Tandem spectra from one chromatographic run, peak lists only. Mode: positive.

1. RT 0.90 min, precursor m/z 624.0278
274.9362 4
291.9346 3
331.9568 3
350.9544 2
393.9675 4
395.9648 3
413.9740 3
415.9706 6
435.9807 2
455.9814 5
456.9861 2
457.9927 3
475.9966 8
476.4066 2
477.9887 11
478.9960 3
540.0042 13
543.3024 3
558.0215 6
622.0308 100

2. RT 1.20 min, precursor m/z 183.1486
57.0329 16
95.9725 21
97.9265 10
97.9678 100
98.9361 9
98.9583 9
100.9329 25
101.9497 9
110.0819 8
113.9658 22
116.9494 14
116.9716 25
118.9420 11
119.9413 8
121.0279 11
122.0755 14
125.0918 8
126.9643 13
127.9717 9
128.9370 10
131.9714 7
136.0791 11
139.1079 8
141.9577 18
147.0295 15
159.9786 12
160.1093 8
167.0547 10

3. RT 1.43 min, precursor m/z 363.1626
120.0800 12
130.0852 14
136.9199 11
151.0213 11
155.0714 11
157.1128 12
170.0899 10
172.0946 11
190.1274 12
211.1475 11
213.0407 12
215.8848 10
227.1320 11
229.2189 12
237.0377 11
243.0392 11
249.1134 11
253.1139 11
258.1321 10
271.0999 12
273.0518 11
284.1765 11
299.0809 17
305.1564 68
324.3838 13
331.2290 14
347.1376 10
363.1618 100

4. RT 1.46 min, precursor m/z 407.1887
101.0746 5
110.9701 5
128.0713 5
129.0535 5
135.0955 5
158.0811 5
211.1388 6
213.0930 7
215.1087 5
243.0685 5
249.8890 5
251.1570 6
262.1526 6
273.1045 5
276.0326 5
288.9142 6
313.1094 5
349.1841 48
350.1805 7
350.2526 5
351.1850 6
354.3006 5
359.2503 9
371.7249 6
374.1548 5
388.1722 5
396.9388 5
407.1889 100

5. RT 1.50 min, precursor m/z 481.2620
102.0541 1
110.0719 1
131.0528 1
135.0469 1
156.0779 1
168.0763 1
168.1149 1
172.0968 10
183.1591 1
187.0128 1
194.0794 1
208.9722 1
254.0995 8
258.0937 1
269.0949 1
284.8536 1
307.1512 1
310.8551 1
314.1653 1
323.3355 1
367.0675 1
372.1885 1
376.4343 1
378.9453 1
390.4465 1
409.1657 1
462.2388 1
481.2622 100

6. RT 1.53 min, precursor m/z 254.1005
73.9548 8
97.9693 11
98.0558 7
101.0606 14
111.0749 9
112.0770 8
128.1001 8
129.1010 9
138.0271 9
138.1018 8
141.9665 7
143.9606 9
147.0513 8
150.9872 8
153.0459 8
157.1104 7
172.0966 100
172.1396 10
173.0992 17
174.1059 8
176.2290 8
190.0700 8
194.0700 9
197.1337 7
203.0212 7
212.0324 8
231.9750 9
234.9332 9

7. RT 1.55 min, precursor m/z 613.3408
97.0780 5
101.0206 4
112.0870 4
139.0893 4
155.0096 4
171.1103 6
174.9067 5
209.1017 5
219.0213 5
231.1189 6
264.0937 5
273.1702 5
309.1404 5
317.0259 4
324.7671 4
351.1163 4
372.9562 5
401.2076 4
455.5580 5
501.3026 6
502.0327 5
516.4135 4
520.2693 5
539.3574 5
565.6991 5
572.7751 5
611.3186 6
613.3404 100

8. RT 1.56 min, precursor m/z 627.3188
102.0903 8
112.9937 9
156.0806 8
175.1197 8
230.1106 15
239.0459 8
241.9466 8
257.1399 11
301.2404 12
333.1021 8
341.1021 8
370.4345 9
396.1075 8
417.0850 10
420.8934 8
441.5143 8
498.0899 9
512.6799 8
518.7108 9
551.2029 9
569.3132 12
570.3212 12
573.6984 9
574.2413 8
600.0815 9
611.3228 16
624.0242 10
627.3189 100

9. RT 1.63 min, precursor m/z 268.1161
99.0168 12
101.0602 89
101.1086 11
102.0639 17
110.0821 13
124.9653 11
127.0920 10
131.9717 10
132.0767 10
148.0873 9
163.0281 10
165.0570 10
172.0035 10
172.0957 54
174.0587 10
174.9016 9
186.1110 100
187.1205 19
188.9262 10
189.1121 14
191.1156 21
203.2423 10
208.0919 13
214.0486 9
217.1047 10
221.9673 12
243.0705 14
259.0210 13

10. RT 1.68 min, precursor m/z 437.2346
103.9181 13
104.0560 13
117.0656 14
139.1268 14
154.0730 13
158.0844 12
172.0966 19
185.1210 13
196.0577 17
221.1416 12
229.1618 13
230.9768 13
234.9727 13
244.1593 13
250.1751 15
251.1349 14
274.1896 12
287.1330 12
300.0409 14
301.0851 14
308.0648 12
327.0060 13
331.9892 14
347.1886 20
349.0409 13
392.1809 12
435.4247 15
437.2372 100

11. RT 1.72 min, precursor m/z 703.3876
142.9820 7
154.0015 6
159.0924 7
172.0972 15
201.1167 6
326.0580 8
327.0602 6
379.9602 7
385.0296 6
406.7331 6
414.7419 7
421.4238 7
426.0927 7
444.1789 7
485.0449 7
503.2734 9
504.2698 11
509.7361 7
529.2855 7
558.2678 7
569.2838 6
586.3849 6
588.7122 7
618.3060 8
626.9731 7
645.0044 8
701.3968 22
703.3873 100

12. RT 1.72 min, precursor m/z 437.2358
134.0164 7
155.0789 7
156.0791 9
160.9939 7
171.0323 8
183.0141 7
188.9266 8
197.0121 11
215.0679 7
217.1309 7
228.0648 7
228.9392 8
236.0526 8
240.0858 7
256.1305 7
270.1113 8
271.0866 7
320.0237 8
321.1306 7
341.1682 7
348.8590 8
352.1936 8
357.9356 7
359.7016 7
372.9908 8
403.0253 7
412.9706 7
437.2363 100

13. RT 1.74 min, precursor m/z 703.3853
147.0779 12
147.1174 8
157.0980 8
199.0753 8
201.1235 9
217.1222 9
272.6974 10
286.0900 9
311.1219 8
340.1814 9
378.0061 8
388.6992 9
389.2436 8
418.9140 8
423.4545 8
453.1939 8
453.6849 10
459.1249 8
486.9581 8
517.5889 8
522.5527 8
524.1807 10
569.4026 8
586.8233 8
618.3035 16
664.4799 8
701.3898 9
703.3867 100

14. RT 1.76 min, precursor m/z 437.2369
107.9671 11
110.0775 12
136.0762 11
136.9339 12
172.0956 11
183.1385 12
185.0149 11
193.1407 11
202.0424 12
202.1159 13
227.1074 11
236.0222 17
258.0205 12
281.0755 11
281.9494 13
283.0861 12
321.0873 13
322.0076 12
329.9787 11
339.0055 11
360.1505 12
365.0561 11
374.4243 13
382.2110 12
397.9931 11
406.8495 11
433.1300 11
437.2354 100

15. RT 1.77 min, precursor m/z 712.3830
118.8793 8
131.0280 9
313.1519 7
338.1351 9
339.0020 9
342.1678 8
370.0791 8
390.1133 8
420.1723 7
421.4813 7
431.4481 7
448.4122 7
495.2449 10
508.7138 7
511.4659 8
512.2682 16
513.2568 9
566.2753 8
594.2742 15
595.2607 10
612.2772 9
627.2075 7
628.4926 8
693.3591 8
694.3727 11
695.3771 9
710.3813 11
712.3835 100

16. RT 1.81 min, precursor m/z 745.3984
129.0695 7
132.1043 7
134.0764 7
147.1142 7
169.0755 8
169.0936 10
172.0975 7
177.1064 8
214.0869 7
231.0860 7
254.2668 8
334.1665 7
364.0773 7
386.1583 9
403.2175 7
442.2462 7
445.9997 7
461.9622 7
463.0866 7
469.4865 7
558.9030 7
573.9041 8
580.7723 11
603.1298 7
612.8832 7
697.5009 7
743.3979 11
745.3973 100

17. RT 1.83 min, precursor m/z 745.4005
164.0397 4
222.0593 4
230.1080 4
318.1423 4
329.2826 4
341.0292 3
360.1509 3
395.2225 4
402.9701 3
412.1557 4
435.1268 3
437.0238 4
459.1850 4
473.0422 4
480.4249 4
527.5911 4
532.4924 4
543.2662 4
553.9467 3
558.0245 3
583.6885 4
595.3005 5
607.8743 3
668.3395 4
679.1282 4
742.8112 4
743.4014 15
745.3984 100

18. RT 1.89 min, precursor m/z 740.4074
169.0598 6
171.1182 7
173.0871 5
232.1597 5
308.1045 5
319.0929 5
328.1109 6
337.1355 5
360.8827 5
409.2910 5
412.1068 6
415.1064 5
423.1998 6
437.0608 5
439.1994 5
442.2039 6
494.3043 5
521.9485 5
540.2896 13
541.3056 5
558.0380 5
602.6605 5
622.3031 7
623.2970 6
624.3345 7
639.3193 6
738.4114 11
740.4139 100

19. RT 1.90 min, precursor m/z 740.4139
77.8880 10
90.9782 11
113.0720 11
140.9995 10
183.1136 11
201.1252 12
239.0531 11
246.0547 10
265.0573 10
355.1392 16
375.0977 10
379.2094 14
422.2364 11
443.4462 10
472.5748 10
498.2055 10
518.2040 11
521.9121 10
523.2818 22
540.2943 20
550.7574 10
622.3055 10
639.3251 15
679.3347 10
722.4052 14
723.4064 15
738.4135 11
740.4114 100

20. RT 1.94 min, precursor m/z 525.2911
105.0703 7
110.0737 6
120.0852 6
161.0920 7
201.1167 6
209.0558 6
210.0111 7
213.1541 6
231.1401 6
254.0976 12
254.1461 8
274.0482 6
278.0610 7
285.1292 7
287.9928 7
314.1340 6
319.1106 7
324.1621 6
340.2070 8
341.0802 7
342.0942 6
347.9056 7
438.2709 8
450.0341 7
479.7971 6
500.4131 6
523.1254 6
525.2871 100

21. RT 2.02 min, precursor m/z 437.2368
121.0806 12
166.0904 12
175.0304 10
183.0330 10
184.1481 10
187.1164 10
198.9997 13
199.0333 11
205.0344 12
221.1507 12
228.9544 10
245.3101 10
248.0607 13
254.0923 11
254.9451 13
255.1041 10
257.1006 13
267.1165 10
283.1024 13
290.0509 10
312.0308 12
313.1695 11
321.9970 10
344.1378 11
390.0858 11
419.4880 13
429.1760 11
437.2378 100

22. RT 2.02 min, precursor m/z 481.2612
124.0515 7
156.1403 6
161.9156 6
172.0950 7
182.0447 6
196.9217 6
199.1792 6
201.1196 7
213.1164 6
216.0457 6
216.9407 7
226.1358 6
236.0620 6
245.1343 6
250.9368 6
255.1010 8
259.1426 8
259.9560 6
265.1783 14
267.0710 6
283.0721 7
287.1185 6
327.0533 6
330.2714 8
381.2247 6
415.9373 6
420.7103 7
481.2615 100

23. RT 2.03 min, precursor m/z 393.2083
110.0717 10
149.0213 16
151.0703 9
151.1241 9
168.0250 11
168.0508 11
195.1155 9
227.1233 9
232.1022 9
257.0573 9
267.0255 9
269.0791 9
271.9824 11
281.8193 10
283.0888 9
285.0944 20
286.0968 10
311.0940 9
316.0677 9
323.0430 11
329.1776 11
347.1165 9
347.1889 9
348.1839 10
351.0644 10
376.0802 9
391.1309 10
393.2086 100

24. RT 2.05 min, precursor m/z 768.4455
110.8656 14
126.0543 15
175.0935 13
209.0558 13
240.0952 13
274.0812 14
288.0502 15
293.0649 13
323.2717 13
337.1452 13
373.3865 15
389.2068 14
393.2609 13
395.2300 15
414.1553 14
432.4726 16
443.0404 15
452.2197 13
504.0349 13
546.6486 18
568.3286 30
582.0851 13
628.3081 15
650.3257 36
737.1004 15
747.3467 13
751.4205 14
768.4499 100

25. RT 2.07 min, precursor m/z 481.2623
138.1321 8
149.1316 8
164.9233 7
169.0519 8
172.0934 17
185.0391 7
212.0844 7
232.9780 7
249.1431 7
251.1569 9
252.0745 8
254.0970 19
260.9181 7
266.1100 9
270.9635 7
301.0988 12
305.0299 7
311.0639 10
325.1074 8
332.1304 7
368.7682 7
369.1004 7
373.7600 9
395.1348 7
432.2035 8
436.2006 8
442.0364 8
481.2617 100

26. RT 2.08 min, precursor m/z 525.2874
136.0605 8
149.9848 8
174.0716 8
180.9492 10
187.0346 7
211.0060 8
247.1314 8
259.1903 8
289.1237 15
294.1136 8
295.7967 10
297.2515 9
299.0947 9
312.1358 8
312.3641 8
312.9827 8
326.2195 9
333.0803 8
340.1994 8
342.1674 9
409.1780 10
421.2482 8
428.7103 7
473.0500 8
497.7482 9
514.7523 10
523.2932 8
525.2866 100

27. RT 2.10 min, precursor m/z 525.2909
120.0813 13
130.0651 7
152.0591 6
153.0239 7
172.1006 13
181.0940 6
186.1064 10
188.0640 6
233.0816 7
241.0357 7
249.1641 7
260.0491 8
267.0159 6
283.1118 9
283.1592 7
295.1822 6
305.1659 6
348.1581 6
353.0230 7
376.7669 8
412.7935 6
438.9957 7
446.1214 8
450.5323 7
494.1987 6
502.1849 9
523.2747 7
525.2877 100

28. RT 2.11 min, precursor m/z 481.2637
128.1047 7
144.1087 8
163.0280 7
168.1102 7
170.0824 6
172.0995 15
174.0982 6
186.1226 7
231.0569 7
237.9871 8
254.1043 7
257.7814 7
260.0299 7
279.1230 9
285.0791 7
300.1068 7
303.0306 7
307.1798 6
317.1644 7
318.3089 8
326.0549 6
337.0214 7
344.0754 7
383.1018 7
383.1407 7
428.1392 6
464.2507 6
481.2635 100

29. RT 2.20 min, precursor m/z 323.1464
109.1123 9
125.0697 9
133.1021 8
138.9557 8
148.9982 10
149.1317 9
149.8754 10
159.1150 8
163.1141 10
165.0288 10
175.0487 8
177.1325 8
186.0110 9
196.1232 10
197.1280 8
207.0659 10
210.1090 8
221.1475 11
235.0825 11
243.1540 9
245.0703 8
251.1240 24
252.0715 8
283.0928 9
290.0222 8
299.9377 10
303.1444 17
323.1469 100

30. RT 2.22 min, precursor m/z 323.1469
95.0828 4
135.0748 4
139.1105 4
163.0888 4
167.9683 4
171.1208 4
192.1116 6
205.0287 5
207.0087 5
218.1574 4
226.0849 5
251.1230 36
252.1354 5
253.1288 5
254.1430 4
256.2960 4
257.2006 4
272.9076 6
275.8017 4
278.0266 5
279.0132 5
281.2389 4
285.1460 5
289.2152 5
308.0329 4
320.8921 4
321.1664 6
323.1466 100

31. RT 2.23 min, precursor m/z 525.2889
81.9932 11
114.9397 8
136.0584 9
136.8735 10
140.0687 9
172.0951 10
211.8675 9
216.8938 9
235.0521 7
237.1627 9
245.1140 8
291.0945 13
293.2044 10
298.9746 8
311.9921 8
317.1712 8
327.2617 9
357.4057 8
359.2156 8
381.1625 8
409.1221 8
438.1669 8
463.1716 9
472.1645 10
501.3652 8
507.2531 9
523.0981 9
525.2894 100

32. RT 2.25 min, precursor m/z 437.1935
110.0738 17
117.9514 20
132.9945 19
137.0621 25
140.0336 20
140.0688 17
164.9321 20
167.0166 17
172.0951 29
178.0467 21
185.1342 17
222.0563 18
228.0982 17
235.1224 23
243.0181 19
247.1288 18
263.1679 18
274.9015 18
278.2868 18
291.0677 17
303.1209 27
322.2256 18
326.9673 17
336.0332 18
340.1305 18
399.2319 17
421.3633 19
437.1905 100

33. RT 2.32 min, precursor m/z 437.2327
105.0337 9
137.1295 9
153.9474 8
164.9232 8
167.9864 9
175.0173 8
177.0086 8
181.1233 8
211.0842 11
229.1004 9
239.1322 9
239.9998 8
249.1044 13
250.1157 8
251.1258 9
311.1642 9
325.0577 8
327.1864 10
337.2841 10
338.3107 8
356.2044 8
359.2083 12
370.1098 9
376.2538 9
382.3007 10
428.2830 10
430.4537 8
437.2352 100

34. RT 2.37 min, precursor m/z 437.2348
95.0868 10
107.0829 8
123.0440 14
125.0721 11
132.9738 8
134.0603 8
135.0795 11
155.0890 8
166.0474 8
189.1641 10
201.0944 8
210.1438 9
223.0111 8
225.1528 9
226.1000 8
243.0520 9
254.2002 9
264.8699 9
275.1289 10
305.1867 9
305.8538 8
318.9760 10
377.1914 8
391.2018 9
420.2662 8
425.4534 9
435.2677 9
437.2349 100

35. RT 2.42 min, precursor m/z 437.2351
109.0667 6
135.0402 7
163.1523 6
189.0985 6
208.0197 7
212.0943 6
213.0381 6
216.0429 7
216.0809 6
222.7914 6
230.1169 7
240.0707 6
241.0758 6
246.0892 6
256.0830 7
321.2058 6
322.1826 6
323.2253 8
335.1664 9
338.1242 6
346.6723 7
347.2099 6
375.1557 6
401.2240 6
422.1509 6
434.1859 6
435.2224 14
437.2372 100

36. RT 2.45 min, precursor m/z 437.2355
110.0279 8
119.0854 7
123.1146 10
158.0773 11
164.9192 7
169.9658 9
172.0937 8
174.1349 8
179.1518 8
181.0514 8
185.9870 8
202.1359 7
212.1166 8
225.0939 8
250.1000 12
253.8961 7
260.0652 8
261.8859 7
276.9519 8
294.1891 10
297.1869 8
298.1643 9
321.1453 8
349.1380 10
371.1546 8
379.2326 7
435.2256 8
437.2354 100

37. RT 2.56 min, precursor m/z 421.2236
93.0662 6
148.9788 7
159.1176 7
172.1025 12
181.0028 8
185.1339 6
186.1333 7
201.1675 7
212.0903 9
223.0910 8
223.8131 7
225.0191 6
247.1847 7
268.1245 6
268.9127 7
279.9935 6
283.1188 6
323.1680 9
326.2628 7
327.2761 8
349.1959 10
363.1558 6
373.2789 7
385.2483 8
399.4300 7
419.2762 9
419.3186 7
421.2214 100

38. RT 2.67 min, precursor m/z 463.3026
111.0413 9
127.0372 9
145.0621 9
150.0992 9
156.1326 9
162.9261 9
172.0942 9
186.0870 10
199.0891 9
203.1853 9
213.1132 8
217.1014 9
233.1297 9
259.9236 11
266.9179 12
321.2404 37
323.0961 8
323.2548 16
323.2891 8
324.2570 12
337.1607 8
339.8034 9
345.2368 20
351.2129 9
403.1527 9
442.1574 13
444.3085 10
463.3036 100

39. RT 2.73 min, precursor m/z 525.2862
95.0810 8
136.0632 8
148.1188 9
158.0848 9
172.0967 12
173.0978 12
175.0384 8
188.9072 8
212.0934 9
213.0904 9
220.0849 8
242.8909 9
243.0954 8
254.1083 9
271.3174 11
283.2628 10
291.2202 8
301.1391 9
315.2379 8
322.0043 8
343.2244 9
369.2728 9
421.8488 9
433.2007 9
468.2897 8
481.2093 10
522.5889 9
525.2896 100

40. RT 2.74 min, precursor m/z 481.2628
111.0855 7
135.0033 11
158.0588 7
177.1195 10
180.1589 7
184.8927 9
186.9289 7
187.1138 9
240.0830 9
241.0850 8
243.0954 8
249.0009 7
249.1483 8
267.1458 7
313.9193 7
322.1791 10
335.2501 8
339.8188 9
341.2236 7
343.2251 24
345.1491 7
377.1257 8
390.2902 8
406.9781 7
464.1864 7
479.2567 15
479.4318 7
481.2650 100

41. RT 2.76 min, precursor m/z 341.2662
98.0420 7
109.1041 6
111.0267 8
111.0833 7
127.0336 6
127.0941 5
128.0191 5
135.1140 6
139.1081 8
142.0754 6
144.0944 5
150.0579 7
159.0699 5
159.1617 5
179.0918 8
183.1163 5
187.1190 7
193.2069 5
197.0973 6
245.2259 5
270.1952 6
285.1022 5
285.2331 6
292.8368 7
295.1135 5
295.2569 6
306.2986 7
341.2658 100

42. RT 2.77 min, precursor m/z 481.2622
113.1332 9
125.1119 8
151.0726 7
166.1210 7
172.0945 17
184.8829 8
188.0692 6
190.0096 7
191.1100 7
194.1115 8
243.1199 6
254.0955 7
278.2896 6
314.9694 7
339.2323 6
341.2710 6
342.2779 7
343.2132 7
359.8448 9
362.0919 8
379.2360 12
397.2795 6
419.1539 7
461.4202 6
478.2504 6
479.2773 10
479.4436 12
481.2627 100

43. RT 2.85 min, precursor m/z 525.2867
158.0811 7
164.9190 8
170.1288 8
172.0934 7
174.0927 8
180.0946 6
184.8905 9
185.0365 7
185.8892 6
229.0715 6
232.1414 6
248.1074 6
249.1167 13
255.2849 8
283.2659 7
325.2222 9
332.2574 6
368.2112 6
381.3204 6
386.8142 8
423.1762 9
471.1886 7
478.3351 7
504.1863 8
510.2434 6
522.3077 6
522.5902 7
525.2883 100

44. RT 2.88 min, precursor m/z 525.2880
128.0731 6
133.9497 8
146.9130 6
162.9035 6
167.1217 8
172.0971 7
172.1286 9
190.8977 6
203.0751 7
225.1235 6
242.8535 6
244.0756 6
249.1443 7
254.1005 12
254.1841 8
285.1896 6
290.8266 7
322.8107 7
325.8069 7
335.0533 8
368.1656 6
381.3410 6
438.2043 6
442.7935 6
522.5972 20
523.2853 9
523.5979 9
525.2875 100

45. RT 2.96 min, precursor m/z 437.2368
125.9739 6
134.0325 8
135.1140 6
137.9079 6
149.1389 7
159.1200 6
162.9821 5
171.0895 5
172.0973 9
177.0109 6
184.8899 11
191.9656 6
220.1289 5
238.0696 5
249.1795 6
267.1195 5
270.3194 6
277.1038 5
302.1727 8
345.1599 6
355.2855 5
369.2495 5
375.1823 6
383.2726 7
401.0883 5
403.4085 6
435.2050 5
437.2350 100

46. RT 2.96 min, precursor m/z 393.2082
87.0401 9
97.0976 11
121.0890 9
158.0861 15
159.0950 9
168.1100 10
172.0973 10
177.1273 20
184.0671 11
184.8905 9
184.9176 9
189.1639 10
200.9025 9
210.1493 9
223.0969 9
238.0726 9
246.1544 9
253.0919 12
284.8137 9
301.2128 9
304.0692 10
334.2314 11
349.2416 9
362.3265 9
391.2025 9
391.2785 18
391.3390 9
393.2076 100

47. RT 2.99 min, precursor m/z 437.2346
132.9829 6
151.1020 7
159.0824 6
168.1331 7
176.1497 6
184.8950 10
186.1387 9
191.0743 8
207.1088 7
213.2498 7
214.2554 7
226.9464 6
227.0992 7
243.2843 6
253.8704 6
284.0996 6
295.0998 7
309.1999 8
327.2652 7
333.1893 7
338.2519 6
349.1821 6
370.1783 10
391.3036 7
396.1749 6
435.2212 7
435.2986 7
437.2363 100

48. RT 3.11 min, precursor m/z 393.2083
107.1012 7
149.0223 11
159.1023 9
163.1444 7
166.0824 7
167.9990 10
170.9620 11
184.8856 14
191.0713 7
195.1624 8
237.1838 10
254.1014 9
258.8638 9
270.2502 7
286.8567 10
307.0676 8
307.2139 11
329.1916 7
341.1018 7
346.7839 9
358.1422 12
373.2938 8
378.2337 9
383.9807 9
391.1970 8
391.2351 8
391.3206 11
393.2096 100

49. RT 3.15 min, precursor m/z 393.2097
111.0958 12
123.0791 9
142.0659 9
149.0211 9
172.0964 9
173.0660 12
178.0543 11
184.8891 25
185.8946 10
186.1173 8
210.8905 9
216.0659 9
224.0568 9
226.9463 9
235.1281 10
236.2969 10
254.1088 10
267.1064 9
279.2055 9
296.9157 9
328.2259 8
335.2459 9
345.2852 10
350.2451 8
374.2163 9
391.1540 9
391.2955 8
393.2110 100

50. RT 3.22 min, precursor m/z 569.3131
117.0333 9
146.9090 9
162.9109 9
162.9983 9
184.8855 11
222.0232 8
226.9539 11
233.1266 11
243.1229 9
244.1157 9
256.8530 9
299.8583 10
300.1578 10
346.7834 19
386.7827 10
406.7368 11
410.2643 10
427.2709 13
430.7953 10
465.7586 11
473.0412 13
502.1705 14
521.0991 9
523.2612 9
527.3753 11
566.5643 13
567.3052 20
569.3134 100

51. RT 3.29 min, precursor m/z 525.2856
67.9959 6
115.0717 8
125.0607 6
130.0851 7
184.8891 37
186.1466 7
200.8600 7
209.0555 6
211.1040 6
216.0424 6
231.8929 6
247.9538 6
270.8717 6
282.8843 7
283.2455 6
284.8402 6
335.8757 6
345.7543 7
346.7900 6
361.4035 6
417.9944 8
427.8379 7
429.1958 6
485.1057 6
496.8392 7
504.7439 6
523.2573 10
525.2897 100

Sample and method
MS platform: maXis
Sample: run type: blank
Study: Cave Bacteria Metabolic Profiling
